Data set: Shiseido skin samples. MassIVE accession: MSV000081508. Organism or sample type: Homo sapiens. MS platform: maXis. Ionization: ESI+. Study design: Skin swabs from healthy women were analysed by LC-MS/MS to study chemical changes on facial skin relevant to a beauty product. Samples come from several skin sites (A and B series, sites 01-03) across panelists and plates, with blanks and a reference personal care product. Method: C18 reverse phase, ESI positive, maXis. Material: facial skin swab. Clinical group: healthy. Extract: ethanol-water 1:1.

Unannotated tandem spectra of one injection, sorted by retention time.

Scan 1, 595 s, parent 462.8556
[90.974,191] [132.986,237] [162.045,227] [184.889,130] [190.897,128] [226.949,1000] [282.268,43] [294.946,360] [438.888,46] [455.393,191] [458.722,56] [460.248,138] [461.317,128]

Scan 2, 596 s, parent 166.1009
[83.060,53] [104.049,66] [109.074,96] [125.082,162] [125.097,73] [126.084,40] [148.081,77] [149.082,87] [166.103,1000]

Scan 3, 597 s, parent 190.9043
[108.907,500] [173.113,1000] [174.088,204]

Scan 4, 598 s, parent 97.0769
[80.936,111] [97.078,1000]

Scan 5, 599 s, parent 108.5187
[76.932,200] [78.999,260] [86.922,229] [87.003,632] [88.003,208] [88.023,1000] [89.964,735] [90.951,173] [92.949,226] [96.008,285] [97.009,242] [97.026,372] [98.013,662] [100.014,906] [100.034,547] [100.940,130] [100.956,148] [106.017,251]

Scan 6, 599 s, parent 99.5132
[74.938,114] [79.016,156] [87.005,151] [88.004,104] [88.025,441] [89.024,130] [91.029,136] [92.959,139] [97.009,1000] [97.028,491] [98.007,324]

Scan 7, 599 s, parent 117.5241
[98.962,480] [100.021,1000] [105.037,625] [108.959,270] [112.954,441] [115.985,632]

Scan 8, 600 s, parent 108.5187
[76.933,221] [86.007,357] [86.984,265] [87.002,1000] [89.950,299] [89.963,167] [90.948,381] [96.009,428] [98.015,687] [101.010,398]

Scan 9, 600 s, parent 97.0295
[86.006,1000]

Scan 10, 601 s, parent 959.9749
[100.978,267] [239.177,178] [309.282,634] [480.168,792] [788.493,961] [828.683,327] [850.872,773] [893.512,674] [923.014,337] [945.600,178] [948.420,1000]
